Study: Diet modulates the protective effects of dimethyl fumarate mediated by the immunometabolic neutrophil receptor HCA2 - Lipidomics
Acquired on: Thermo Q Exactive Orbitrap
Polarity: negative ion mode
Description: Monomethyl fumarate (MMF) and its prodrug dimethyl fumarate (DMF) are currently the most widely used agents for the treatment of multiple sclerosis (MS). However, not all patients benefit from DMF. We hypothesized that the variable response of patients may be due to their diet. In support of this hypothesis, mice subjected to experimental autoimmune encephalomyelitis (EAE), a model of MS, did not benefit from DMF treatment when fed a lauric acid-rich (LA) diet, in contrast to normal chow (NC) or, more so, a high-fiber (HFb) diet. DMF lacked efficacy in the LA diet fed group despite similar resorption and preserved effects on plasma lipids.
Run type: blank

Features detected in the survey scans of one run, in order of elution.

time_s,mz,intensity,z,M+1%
1947,692.875,1.9e4,-,-
1947,974.822,1.8e4,-,-
1947,993.806,1.8e4,-,-
1947,353.201,1.4e4,-,-
1949,1296.805,2.6e4,-,-
1949,595.860,2.6e4,-,-
1949,1005.826,2.1e4,-,-
1949,1001.814,1.8e4,-,-
1950,906.069,2.0e4,-,-
1950,1055.786,2.0e4,-,-
1950,808.840,1.7e4,-,-
1950,306.919,1.6e4,-,-
1950,827.048,1.5e4,-,-
1951,1039.820,2.5e4,-,-
1953,1098.867,2.7e4,-,-
1953,1022.798,2.6e4,-,-
1953,1334.148,2.6e4,-,-
1953,1060.761,2.4e4,-,-
1953,297.153,2.3e4,-,-
1953,685.866,2.2e4,-,-
1953,740.894,2.0e4,-,-
1953,968.825,2.0e4,-,-
1953,715.118,1.8e4,-,-
1953,1100.801,1.8e4,-,-
1953,564.937,1.6e4,-,-
1954,760.862,2.3e4,-,-
1954,1295.083,2.0e4,-,-
1954,500.853,2.0e4,-,-
1954,606.899,1.9e4,-,-
1954,840.636,1.8e4,-,-
1955,565.801,2.2e4,-,-
1957,1318.696,2.4e4,-,-
1957,720.826,1.9e4,-,-
1957,874.617,1.7e4,-,-
1958,1250.710,2.3e4,-,-
1958,507.876,2.2e4,-,-
1958,784.573,2.2e4,-,-
1958,1108.895,2.1e4,-,-
1958,916.853,2.1e4,-,-
1958,562.900,1.8e4,-,-
1958,699.480,1.8e4,-,-
1959,896.839,2.4e4,-,-
1959,492.916,2.2e4,-,-
1959,1192.755,2.2e4,-,-
1959,806.526,2.0e4,-,-
1959,741.733,1.9e4,-,-
1959,1248.716,1.9e4,-,-
1959,751.465,1.6e4,-,-
1959,465.788,1.4e4,-,-
1961,1042.807,2.4e4,-,-
1961,735.461,2.2e4,-,-
1961,639.837,2.0e4,-,-
1961,1362.178,1.9e4,-,-
1962,1128.749,2.6e4,-,-
1962,1966.939,2.5e4,-,-
1962,780.492,2.3e4,-,-
1962,582.789,2.3e4,-,-
1962,1184.962,2.2e4,-,-
1962,1196.739,2.2e4,-,-
1962,380.922,2.1e4,-,-
1962,691.452,1.9e4,-,-
1962,650.777,1.9e4,-,-
1964,903.846,2.8e4,-,-
1964,1098.804,2.4e4,-,-
1964,1138.784,2.3e4,-,-
1964,669.369,2.3e4,-,-
1964,821.499,2.2e4,-,-
1964,770.865,2.1e4,-,-
1964,1194.998,2.0e4,-,-
1964,788.813,2.0e4,-,-
1964,701.777,1.9e4,-,-
1964,1296.088,1.9e4,-,-
1964,604.873,1.8e4,-,-
1965,846.585,1.9e4,-,-
1966,1231.795,2.3e4,-,-
1966,740.896,2.1e4,-,-
1966,774.544,2.0e4,-,-
1966,380.885,1.9e4,-,-
1966,873.620,1.8e4,-,-
1966,632.925,1.7e4,-,-
1966,479.803,1.7e4,-,-
1966,527.872,1.5e4,-,-
1968,1150.800,2.1e4,-,-
1968,688.742,2.1e4,-,-
1969,697.400,2.5e4,-,-
1969,1408.733,2.4e4,-,-
1969,1163.807,2.1e4,-,-
1969,809.721,2.0e4,-,-
1969,516.796,1.6e4,-,-
1969,521.894,1.6e4,-,-
1970,925.820,2.1e4,-,-
1970,1032.813,2.1e4,-,-
1970,1107.798,1.9e4,-,-
1972,1095.817,2.4e4,-,-
1972,519.150,2.0e4,-,-
1972,838.081,2.0e4,-,-
1973,923.825,2.4e4,-,-
1973,1112.739,2.2e4,-,-
1973,760.780,1.8e4,-,-
1974,1030.820,2.7e4,-,-
1974,740.849,2.2e4,-,-
1974,835.857,2.2e4,-,-
1974,957.818,2.0e4,-,-
1974,1069.798,1.9e4,-,-
1974,918.891,1.8e4,-,-
1976,1044.753,2.7e4,-,-
1976,1394.722,2.7e4,-,-
1976,1326.732,2.5e4,-,-
1976,1554.737,2.2e4,-,-
1976,1341.751,2.0e4,-,-
1976,674.887,1.9e4,-,-
1976,856.801,1.8e4,-,-
1976,718.857,1.7e4,-,-
1977,916.854,2.3e4,-,-
1977,1192.757,2.1e4,-,-
1977,1139.807,1.8e4,-,-
1977,783.106,1.5e4,-,-
1979,1241.024,1.9e4,-,-
1979,770.094,1.9e4,-,-
1979,1269.055,1.8e4,-,-
1979,1127.788,1.8e4,-,-
1980,1486.752,2.8e4,-,-
1980,987.069,2.5e4,-,-
1980,735.461,2.2e4,-,-
1980,797.851,2.2e4,-,-
1980,500.853,2.0e4,-,-
1980,526.895,1.9e4,-,-
1980,651.366,1.6e4,-,-
1980,757.543,1.5e4,-,-
1980,700.913,1.4e4,-,-
1981,1201.791,2.3e4,-,-
1981,374.907,2.0e4,-,-
1981,1106.802,1.6e4,-,-
1983,889.830,2.7e4,-,-
1983,1332.714,1.6e4,-,-
1984,1134.797,2.7e4,-,-
1984,808.881,2.4e4,-,-
1984,672.907,2.3e4,-,-
1984,1166.993,1.9e4,-,-
1984,1017.805,1.8e4,-,-
1985,799.824,2.3e4,-,-
1987,685.866,2.7e4,-,-
1987,723.435,2.2e4,-,-
1987,1156.929,2.1e4,-,-
1987,808.839,1.7e4,-,-
1987,571.870,1.6e4,-,-
1988,1966.937,2.7e4,-,-
1988,971.832,2.3e4,-,-
1988,516.796,2.2e4,-,-
1988,741.732,2.1e4,-,-
1988,1218.786,2.1e4,-,-
1988,821.499,1.9e4,-,-
1990,1070.796,2.5e4,-,-
1990,903.844,2.4e4,-,-
1990,1128.750,2.1e4,-,-
1990,896.838,2.1e4,-,-
1990,808.523,2.0e4,-,-
1990,935.799,2.0e4,-,-
1990,639.340,1.8e4,-,-
1990,479.803,1.7e4,-,-
1991,855.618,2.4e4,-,-
1991,604.919,2.2e4,-,-
1991,984.841,2.1e4,-,-
1991,959.711,2.0e4,-,-
1991,380.922,2.0e4,-,-
1991,740.850,1.9e4,-,-
1991,763.492,1.5e4,-,-
1992,924.787,2.6e4,-,-
1992,566.902,2.4e4,-,-
1992,990.789,1.8e4,-,-
1992,367.907,1.5e4,-,-
1994,1184.961,2.4e4,-,-
1994,1039.819,2.3e4,-,-
1994,1337.761,2.3e4,-,-
1995,1109.898,1.9e4,-,-
1995,564.937,1.9e4,-,-
1995,500.853,1.8e4,-,-
1995,720.827,1.6e4,-,-
1995,902.897,1.4e4,-,-
1996,1124.768,2.7e4,-,-
1996,714.929,2.5e4,-,-
1996,1055.787,2.2e4,-,-
1996,702.106,1.7e4,-,-
1996,1042.807,1.6e4,-,-
1997,1201.789,2.4e4,-,-
1997,649.859,2.3e4,-,-
1997,891.723,2.1e4,-,-
1997,699.480,1.9e4,-,-
1997,1001.813,1.8e4,-,-
1997,1262.734,1.7e4,-,-
1997,740.894,1.6e4,-,-
1997,697.400,1.6e4,-,-
1999,935.845,2.7e4,-,-
1999,688.431,2.1e4,-,-
1999,983.788,2.0e4,-,-
1999,480.955,2.0e4,-,-
1999,1112.737,1.7e4,-,-
2000,1147.817,2.7e4,-,-
2000,970.827,2.6e4,-,-
2000,1211.994,2.6e4,-,-
